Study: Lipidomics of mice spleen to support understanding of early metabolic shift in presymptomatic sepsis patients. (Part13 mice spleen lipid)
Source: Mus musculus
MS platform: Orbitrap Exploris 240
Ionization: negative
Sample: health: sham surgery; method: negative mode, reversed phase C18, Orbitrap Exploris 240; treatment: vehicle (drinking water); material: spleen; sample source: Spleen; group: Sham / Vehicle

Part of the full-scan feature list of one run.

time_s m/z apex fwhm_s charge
53 460.949 4.5e5 4 1
53 473.054 4.2e5 4 1
53 396.001 4.1e5 3 1
53 479.029 3.4e5 3 1
53 651.121 3.1e5 3 -
53 525.988 3.0e5 7 1
53 716.052 2.9e5 3 -
53 697.127 2.8e5 3 -
53 678.081 2.6e5 3 -
53 756.074 2.5e5 3 1
53 445.059 2.3e5 4 -
53 652.121 2.2e5 3 -
53 515.960 2.0e5 4 -
53 421.226 1.9e5 4 -
53 699.127 1.8e5 2 -
53 403.048 1.8e5 3 -
53 472.055 1.7e5 4 -
54 388.155 1.1e6 4 1
54 353.200 3.7e5 3 -
54 497.034 2.6e5 4 -
54 740.041 2.2e5 2 -
54 203.074 2.1e5 4 -
54 433.042 1.8e5 4 -
55 666.059 1.2e6 6 1
55 489.014 3.6e5 4 -
55 443.985 1.3e6 3 1
55 210.012 2.7e5 3 -
55 397.226 2.2e5 3 -
55 427.922 2.1e5 3 -
55 431.961 2.1e5 3 -
56 423.927 1.2e6 3 1
56 205.840 2.9e5 12 -
56 456.962 1.6e5 3 -
58 224.027 3.2e5 5 1
58 473.074 2.2e5 4 1
59 325.184 1.4e6 5 1
59 293.179 7.0e5 3 -
59 207.837 2.8e5 10 -
59 225.025 2.5e5 5 -
59 232.764 1.6e5 21 -
59 219.845 5.2e5 10 -
60 612.330 1.3e6 4 1
60 501.100 4.6e5 4 1
60 221.842 3.3e5 10 -
61 551.984 4.2e5 6 1
61 489.050 7.6e5 4 1
61 507.975 5.1e5 3 1
61 533.058 4.3e5 6 1
61 359.084 3.7e5 5 -
61 538.315 3.3e5 7 1
61 474.998 1.8e5 4 -
61 499.946 1.8e5 3 -
62 562.012 4.6e5 5 1
62 518.004 3.0e5 4 -
62 519.005 2.5e5 5 1
62 565.012 1.8e5 8 -
62 217.866 1.7e5 10 -
63 533.998 1.2e6 3 1
63 517.935 8.8e5 4 1
63 295.228 6.8e5 4 1
63 656.318 3.9e5 5 -
63 527.964 3.3e5 3 -
63 477.050 3.1e5 4 -
63 718.288 2.7e5 5 -
63 757.074 2.1e5 2 -
63 573.032 2.0e5 3 -
64 425.053 1.4e6 3 1
64 868.048 8.2e5 3 -
64 870.044 7.7e5 3 1
64 536.946 2.3e5 3 -
64 754.093 2.2e5 3 -
64 449.043 2.0e5 2 -
64 452.071 1.6e5 3 -
65 203.087 7.5e5 4 -
65 801.138 5.0e5 3 1
65 827.117 2.6e5 3 -
65 632.318 2.5e5 3 -
65 203.074 2.4e5 5 -
65 546.074 2.2e5 5 -
65 554.302 2.0e5 3 -
65 580.005 1.9e5 3 -
65 599.060 1.6e5 3 -
65 227.491 1.6e5 5 -
65 552.273 1.4e6 3 -
65 582.002 1.1e6 4 1
65 571.973 1.0e6 5 1
65 864.089 9.6e5 3 1
65 845.164 8.0e5 3 1
65 507.938 7.9e5 5 1
65 519.995 7.5e5 5 1
65 530.023 7.5e5 5 1
65 441.222 6.2e5 3 1
65 553.048 5.8e5 5 1
65 814.061 5.0e5 3 -
65 517.969 5.0e5 4 1
65 547.073 5.0e5 5 1
65 544.997 4.9e5 6 1
65 614.346 4.7e5 3 1
65 815.060 4.5e5 3 -
65 816.060 4.1e5 2 -
65 784.994 3.9e5 3 -
65 497.910 3.4e5 5 1
65 470.020 3.1e5 4 -
65 477.067 3.0e5 5 1
65 826.117 3.0e5 3 -
65 519.078 2.7e5 5 -
65 694.288 2.5e5 3 -
65 549.010 2.2e5 5 -
65 201.071 1.9e5 4 -
65 471.020 1.8e5 3 -
65 589.979 1.6e5 5 -
65 504.310 1.6e5 4 -
65 357.013 1.6e5 5 -
66 515.957 8.1e5 6 1
66 339.200 7.7e5 6 1
66 319.228 7.2e5 4 1
66 600.008 3.8e5 4 1
66 534.969 3.5e5 5 1
66 475.071 3.5e5 5 -
66 568.265 2.7e5 3 -
66 630.236 2.2e5 3 1
66 565.997 1.9e5 4 -
66 624.048 1.8e5 5 -
67 221.155 3.0e5 3 -
67 571.054 2.2e5 6 -
67 373.093 4.4e5 4 1
68 476.278 5.7e5 3 1
68 526.293 4.8e5 3 1
68 533.058 4.7e5 7 1
68 551.983 4.2e5 7 -
68 553.980 2.4e5 7 1
70 373.953 2.3e5 13 1
70 609.038 3.7e5 4 1
71 590.346 3.9e5 5 1
72 207.837 3.1e5 14 -
72 554.289 2.9e5 3 1
73 297.047 2.7e5 5 -
74 221.842 4.2e5 18 -
74 607.077 2.6e5 7 1
74 626.002 2.6e5 5 1
74 636.031 2.1e5 5 1
75 549.053 3.0e5 4 1
76 518.004 1.1e6 4 1
76 497.946 8.4e5 4 1
76 283.031 6.2e5 3 -
76 501.940 2.1e5 3 1
76 217.866 1.8e5 16 -
76 505.980 1.6e5 3 1
76 563.033 4.1e5 4 1
76 571.929 1.6e5 3 1
77 205.840 3.0e5 13 -
77 215.868 2.8e5 17 -
77 489.277 2.4e5 3 1
78 219.845 6.3e5 18 -
78 473.282 9.9e5 4 1
78 255.822 1.6e5 15 -
79 616.361 4.0e5 4 1
80 489.259 3.2e5 4 1
80 341.049 3.0e5 18 -
81 587.960 1.4e6 3 1
81 499.072 1.1e6 3 1
81 579.063 1.0e6 3 1
81 463.095 9.0e5 3 1
81 210.950 8.8e5 20 -
81 256.955 8.3e5 20 -
81 436.059 8.2e5 3 1
81 597.988 7.1e5 3 1
81 563.069 5.8e5 3 1
81 426.031 5.4e5 5 1
81 818.179 4.6e5 3 1
81 509.100 4.5e5 3 -
81 670.288 4.4e5 5 1
81 980.108 4.1e5 3 1
81 221.025 4.0e5 18 -
81 581.998 3.9e5 5 1
81 591.955 3.8e5 3 1
81 493.242 3.7e5 19 1
81 480.309 3.6e5 4 1
81 446.088 3.6e5 3 -
81 526.090 2.9e5 3 1
81 530.024 2.6e5 4 1
81 904.111 2.6e5 3 1
81 551.069 2.4e5 3 1
81 738.275 2.3e5 4 1
81 549.988 1.8e5 3 1
81 592.021 1.8e5 3 -
81 560.017 1.7e5 3 -
81 530.301 1.6e5 4 -
81 423.074 1.6e5 5 1
82 298.047 5.2e5 7 -
82 608.318 4.7e5 4 1
82 299.043 3.5e5 6 1
82 571.972 2.8e5 5 1
82 299.002 2.8e5 20 -
82 742.181 2.0e5 3 1
82 544.997 1.7e5 5 -
83 511.962 1.0e6 6 1
83 528.309 8.8e5 4 1
83 515.956 2.6e5 6 -
83 549.016 2.3e5 5 1
